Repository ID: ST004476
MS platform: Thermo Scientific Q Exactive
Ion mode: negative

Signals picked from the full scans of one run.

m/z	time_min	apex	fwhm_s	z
185.022	4.15	9.8e4	6	-
194.960	4.15	7.3e4	6	-
217.083	4.15	4.2e4	5	-
199.037	4.16	2.8e5	6	-
350.109	4.16	1.8e5	7	-
675.095	4.16	1.7e5	5	-
128.083	4.16	6.1e4	3	-
196.073	4.16	5.9e4	8	-
132.030	4.16	4.9e4	8	-
467.156	4.16	4.8e4	5	-
231.087	4.16	4.4e4	35	-
698.123	4.16	4.3e4	5	-
125.007	4.17	2.6e5	21	-
118.993	4.17	1.8e5	11	-
282.084	4.17	1.1e5	22	-
179.035	4.17	9.0e4	8	-
262.002	4.17	8.1e4	6	-
521.033	4.17	7.4e4	8	-
339.048	4.17	7.2e4	6	-
396.018	4.17	6.6e4	8	-
261.028	4.17	5.1e4	6	-
374.036	4.17	4.6e4	6	-
173.057	4.17	4.5e4	27	-
79.957	4.18	3.6e5	17	-
462.059	4.18	3.3e5	7	1
499.051	4.18	1.4e5	6	-
199.969	4.18	1.1e5	8	-
587.073	4.18	8.5e4	6	-
201.077	4.18	8.2e4	55	-
485.086	4.18	7.2e4	7	-
145.062	4.18	6.7e4	8	-
95.980	4.18	5.9e4	18	-
182.046	4.18	5.4e4	8	-
312.087	4.18	5.3e4	5	-
712.088	4.18	4.9e4	5	-
243.123	4.18	4.5e4	48	-
125.004	4.19	1.1e5	16	-
76.970	4.19	5.5e4	11	-
106.981	4.19	5.5e4	20	-
436.969	4.19	4.5e4	5	-
484.040	4.20	1.0e5	8	-
120.067	4.20	5.9e4	13	-
342.083	4.20	4.8e4	6	-
125.072	4.20	4.5e4	8	-
127.007	4.20	4.4e4	6	-
165.019	4.21	2.9e5	24	-
129.019	4.21	1.5e5	56	-
96.960	4.21	1.3e5	15	-
168.981	4.21	8.3e4	7	-
194.906	4.21	4.3e4	9	-
203.067	4.21	4.2e4	6	-
294.094	4.22	2.1e5	8	-
221.066	4.22	1.3e5	9	-
123.964	4.22	1.2e5	4	-
124.991	4.22	6.6e4	19	-
182.971	4.22	4.9e4	10	-
107.036	4.22	4.9e4	21	-
91.030	4.22	4.9e4	6	-
189.077	4.22	4.4e4	58	-
206.010	4.23	1.8e5	30	-
122.976	4.23	1.4e5	15	-
164.058	4.23	1.1e5	19	-
527.133	4.23	1.1e5	10	1
135.971	4.23	7.4e4	16	-
130.040	4.24	3.4e5	4	-
283.078	4.24	1.4e5	23	-
201.113	4.24	9.8e4	14	-
402.359	4.24	7.3e4	61	-
187.097	4.25	1.3e5	77	-
430.390	4.25	1.3e5	70	-
187.061	4.25	7.2e4	39	-
207.989	4.25	6.6e4	37	-
127.077	4.25	5.8e4	75	-
118.918	4.25	5.6e4	13	-
234.158	4.25	4.2e4	128	-
109.041	4.26	1.2e5	155	-
86.997	4.26	9.1e4	106	-
267.090	4.26	7.0e4	61	-
105.960	4.26	5.4e4	86	-
279.094	4.27	2.8e5	12	-
159.066	4.27	2.5e5	19	-
154.965	4.27	1.9e5	12	-
135.045	4.27	1.8e5	95	-
171.066	4.27	1.4e5	101	-
356.171	4.27	5.4e4	23	-
85.974	4.28	6.8e4	12	-
135.030	4.29	1.0e5	15	-
105.019	4.29	9.8e4	15	-
149.061	4.29	6.4e4	124	-
182.138	4.29	6.3e4	131	-
116.007	4.29	5.2e4	26	-
119.061	4.30	4.3e4	121	-
124.052	4.31	1.8e5	4	-
241.217	4.31	1.3e5	105	-
366.101	4.31	5.8e4	16	-
119.077	4.33	1.8e5	5	-
173.093	4.34	9.0e4	10	-
247.166	4.34	6.6e4	16	-
417.322	4.34	6.0e4	54	-
72.009	4.35	1.7e5	132	-
123.963	4.35	1.6e5	6	-
122.025	4.35	7.4e4	4	-
85.974	4.36	6.2e4	54	-
181.091	4.36	5.8e4	39	-
136.991	4.36	4.8e4	48	-
396.348	4.36	4.3e4	53	-
200.174	4.37	4.9e4	108	-
257.240	4.37	4.3e4	61	-
106.041	4.38	2.9e5	4	-
102.056	4.38	1.9e5	27	-
132.057	4.38	4.3e4	8	-
115.077	4.39	3.4e5	122	1
91.030	4.39	4.5e4	10	-
223.028	4.39	4.5e4	69	-
171.139	4.40	2.9e5	100	1
250.145	4.40	2.2e5	134	1
227.201	4.40	2.1e5	107	-
115.007	4.40	1.9e5	174	-
213.186	4.40	7.9e4	130	-
133.077	4.40	4.5e4	128	-
241.086	4.41	2.8e5	25	-
233.154	4.41	2.4e5	153	-
156.001	4.41	1.5e5	73	-
265.075	4.41	1.3e5	103	-
152.048	4.41	8.5e4	11	-
122.025	4.41	7.9e4	2	-
177.092	4.41	4.5e4	7	-
79.957	4.42	2.4e5	8	-
211.134	4.42	2.4e5	131	1
389.291	4.42	1.4e5	128	-
156.998	4.42	1.1e5	61	-
87.045	4.44	2.5e5	91	-
178.072	4.45	1.9e5	26	-
122.025	4.45	8.5e4	4	-
199.170	4.46	3.4e5	108	-
129.092	4.46	1.6e5	95	-
177.096	4.47	3.3e5	22	-
157.006	4.47	4.4e4	41	-
101.061	4.48	3.6e5	93	-
179.067	4.51	2.2e5	27	-
152.048	4.51	8.0e4	13	-
205.160	4.52	2.4e5	53	-
151.043	4.52	5.8e4	76	-
79.957	4.55	1.9e5	21	-
297.145	4.55	1.9e5	23	1
151.061	4.55	1.5e5	175	-
158.127	4.55	7.5e4	75	-
136.863	4.55	5.5e4	9	-
180.144	4.55	4.5e4	16	-
185.154	4.56	9.1e4	88	-
165.041	4.56	8.2e4	3	-
86.025	4.60	1.0e5	68	-
149.047	4.60	7.9e4	4	-
241.156	4.61	4.5e5	68	-
165.040	4.61	7.7e4	2	-
143.108	4.64	3.2e5	149	-
124.052	4.65	1.3e5	19	-
141.071	4.65	7.1e4	11	-
180.144	4.65	4.7e4	40	-
118.993	4.68	1.6e5	10	-
165.041	4.68	8.1e4	4	-
122.025	4.69	8.7e4	10	-
91.030	4.70	5.9e4	5	-
124.052	4.71	8.1e4	6	-
119.050	4.71	7.6e4	40	-
119.077	4.73	1.8e5	33	-
130.135	4.73	6.1e4	17	-
124.052	4.74	1.0e5	18	-
165.041	4.74	8.5e4	4	-
238.025	4.75	6.9e4	30	-
163.040	4.76	8.8e4	57	-
248.973	4.78	9.0e4	21	-
165.041	4.78	7.8e4	3	-
243.899	4.79	5.2e4	14	-
181.966	4.80	1.4e5	51	-
117.046	4.80	4.3e4	73	-
183.963	4.80	4.2e4	49	-
118.993	4.81	1.8e5	21	-
122.025	4.81	8.6e4	4	-
383.122	4.81	6.2e4	21	-
96.962	4.82	5.4e4	23	-
327.063	4.84	1.4e5	29	-
165.041	4.84	8.2e4	4	-
148.970	4.84	7.4e4	20	-
149.047	4.85	4.7e4	19	-
91.030	4.85	4.4e4	10	-
147.023	4.89	4.3e4	23	-
284.051	4.90	4.2e4	23	-
121.944	4.92	4.2e4	26	-
265.044	4.95	1.8e5	30	-
122.025	4.95	8.7e4	7	-
315.254	4.95	5.9e4	105	-
262.069	4.96	2.0e5	31	-
269.248	4.96	1.1e5	61	-
355.981	4.96	9.9e4	17	-
242.159	4.96	6.3e4	126	-
130.992	4.96	4.4e4	19	-
248.977	4.96	4.3e4	23	-
138.020	4.97	4.3e5	172	1
210.999	4.97	1.6e5	53	-
